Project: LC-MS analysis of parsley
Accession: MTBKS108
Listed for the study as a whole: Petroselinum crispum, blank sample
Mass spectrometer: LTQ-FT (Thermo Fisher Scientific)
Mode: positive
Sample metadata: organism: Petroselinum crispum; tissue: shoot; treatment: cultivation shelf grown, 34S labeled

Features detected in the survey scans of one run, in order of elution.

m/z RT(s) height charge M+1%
299.1337 834 3.4e4 - -
361.0532 834 3.3e4 - -
475.1659 834 3.1e4 - -
597.2602 834 3.0e4 - -
968.2514 834 3.0e4 1 21
637.2190 834 2.7e4 - -
354.1395 834 2.6e4 - -
323.0974 834 2.3e4 - -
310.0762 834 2.2e4 - -
642.6522 834 2.0e4 - -
567.2497 834 1.8e4 - -
356.1188 834 1.6e4 - -
777.2056 834 1.5e4 - -
309.0790 835 1.3e5 - -
617.1507 835 1.1e5 1 15
177.0395 835 9.8e4 - -
814.2554 835 8.1e4 1 25
328.1602 835 7.6e4 1 11
416.2128 835 7.0e4 - -
339.0923 835 6.8e4 1 12
914.2717 835 4.7e4 - -
428.2127 835 4.5e4 - -
353.0716 835 4.0e4 - -
964.8177 835 3.4e4 - -
962.2387 835 3.1e4 - -
843.0918 835 3.1e4 - -
613.8612 835 3.0e4 - -
562.9496 835 2.9e4 - -
440.1762 835 2.9e4 - -
581.5535 835 2.8e4 - -
614.7367 835 2.8e4 - -
519.2098 835 2.8e4 1 24
967.4108 835 2.7e4 - -
425.0926 835 2.7e4 - -
552.4770 835 2.6e4 - -
562.0705 835 2.6e4 - -
516.9727 835 2.5e4 - -
959.6730 835 2.5e4 - -
690.5904 835 2.5e4 - -
612.6442 835 2.4e4 - -
309.5806 835 2.4e4 - -
649.9689 835 2.4e4 - -
561.1943 835 2.3e4 - -
750.2000 835 2.3e4 - -
724.2862 835 2.3e4 - -
417.1142 835 2.3e4 - -
468.1714 835 2.2e4 - -
1120.6042 835 2.2e4 - -
384.1501 835 2.2e4 - -
346.1244 835 2.1e4 - -
464.1764 835 2.1e4 - -
526.1693 835 2.1e4 - -
677.0172 835 2.1e4 - -
1124.1029 835 2.1e4 - -
747.0861 835 2.0e4 - -
235.0550 835 1.9e4 - -
446.1519 835 1.9e4 - -
615.1554 835 1.9e4 - -
560.3205 835 1.8e4 - -
1048.3285 835 1.8e4 1 45
1127.6244 835 1.7e4 - -
612.1795 835 1.7e4 - -
736.6273 835 1.7e4 - -
480.4171 835 1.7e4 - -
407.0821 835 1.6e4 - -
481.1330 835 1.6e4 - -
306.1185 835 1.6e4 - -
1125.8609 835 1.6e4 - -
789.2408 835 1.6e4 - -
563.8312 835 1.6e4 - -
481.1193 835 1.6e4 - -
1122.3504 835 1.5e4 - -
398.2021 837 1.3e5 1 10
354.1758 837 1.2e5 1 8
414.1969 837 1.1e5 - -
484.1034 837 8.1e4 1 20
338.1446 837 6.9e4 1 10
366.1758 837 6.7e4 - -
632.1772 837 6.3e4 1 18
426.1970 837 5.8e4 - -
752.1825 837 5.8e4 1 28
342.1395 837 5.0e4 1 13
456.1712 837 4.7e4 - -
738.2034 837 4.6e4 - -
619.1667 837 4.4e4 - -
576.1509 837 3.8e4 - -
514.2130 837 3.0e4 - -
517.7163 837 2.9e4 - -
294.1185 837 2.8e4 - -
472.1396 837 2.8e4 - -
480.1213 837 2.7e4 - -
604.2020 837 2.6e4 - -
342.1758 837 2.5e4 - -
738.2669 837 2.3e4 - -
500.2338 837 2.2e4 - -
546.1766 837 1.9e4 - -
675.7462 837 1.8e4 - -
748.6398 837 1.7e4 - -
360.1402 837 1.6e4 - -
494.1527 837 1.6e4 - -
530.1720 837 1.6e4 - -
471.1709 837 1.5e4 - -
673.2186 837 1.5e4 - -
356.1914 838 1.1e5 1 11
502.2131 838 9.5e4 1 17
390.1394 838 7.2e4 - -
335.0739 838 7.1e4 1 10
488.2338 838 5.6e4 - -
368.1914 838 3.5e4 1 20
692.2164 838 2.6e4 - -
613.8492 838 2.5e4 - -
581.5423 838 2.5e4 - -
690.5765 838 2.2e4 - -
552.4660 838 2.2e4 - -
649.9562 838 2.1e4 - -
526.1598 838 2.0e4 - -
548.1917 838 1.8e4 - -
480.4040 838 1.7e4 - -
626.2029 838 1.6e4 - -
247.0216 838 1.5e4 - -
652.2021 840 1.3e5 1 20
307.0790 840 1.2e5 1 6
423.0899 840 9.8e4 1 15
460.2023 840 3.3e4 - -
256.1293 840 2.2e4 - -
477.2174 840 2.2e4 - -
402.1605 840 1.7e4 - -
322.0869 840 1.5e4 - -
277.0684 842 3.7e4 - -
242.9902 847 8.1e4 1 12
751.2260 847 1.8e4 - -
322.1132 849 3.8e4 1 12
685.1582 849 1.9e4 1 29
237.0603 851 6.9e4 1 9
334.1132 853 1.6e4 - -
237.0605 855 1.1e5 1 5
222.0608 855 3.2e4 - -
629.1004 855 2.1e4 1 20
592.2077 855 1.7e4 1 20
447.0166 857 1.2e5 1 9
601.0693 857 5.5e4 1 18
250.0922 857 1.7e4 - -
805.0952 857 1.6e4 1 29
564.1765 862 2.4e4 - -
649.2180 862 1.6e4 1 32
346.0868 867 2.1e4 1 13
531.0642 869 2.4e4 1 13
467.0482 869 2.3e4 1 16
723.1945 871 3.8e4 - -
383.0776 871 2.4e4 - -
382.0827 874 6.2e4 1 10
397.0428 874 3.9e4 1 9
263.0165 874 1.7e4 1 9
605.1373 876 5.9e4 1 14
511.1671 878 4.4e4 2 34
407.1197 878 3.7e4 2 25
455.1526 881 4.0e4 1 15
340.1091 881 3.1e4 2 21
407.1379 881 2.8e4 2 33
436.1703 881 1.8e4 2 32
230.9902 883 9.4e4 - -
423.2051 883 1.8e4 1 14
425.0872 885 1.5e4 1 18
589.0692 887 1.1e5 1 16
226.1286 887 5.6e4 - -
701.1537 887 2.0e4 1 25
541.1719 887 1.9e4 - -
725.1533 887 1.9e4 1 22
573.1065 890 3.1e4 1 16
601.1380 890 2.9e4 1 17
751.1356 890 1.7e4 1 26
588.0620 890 1.5e4 - -
439.0850 892 3.2e4 1 13
307.0789 894 3.9e4 - -
388.1814 894 3.0e4 1 12
409.0193 896 1.0e5 - -
615.1253 896 2.2e4 - -
428.0888 899 2.2e4 - -
420.1027 899 1.9e4 - -
531.1384 901 1.9e4 2 41
456.0519 901 1.7e4 - -
647.0535 901 1.6e4 1 21
210.0609 903 8.9e4 1 5
438.9805 903 8.7e4 1 8
437.9726 903 8.1e4 1 4
524.1022 903 5.1e4 2 33
855.1696 903 3.4e4 1 32
516.1161 903 2.7e4 2 42
193.0344 903 2.5e4 - -
646.0675 905 1.8e4 - -
418.1558 908 1.6e4 - -
648.0778 910 8.0e4 1 23
371.1547 914 7.8e4 1 11
617.1138 914 4.9e4 1 18
310.0869 914 1.7e4 - -
524.1501 919 2.0e4 2 35
436.1225 924 5.5e4 2 27
325.1130 924 3.1e4 - -
445.0934 924 1.9e4 - -
226.1286 926 7.8e4 1 5
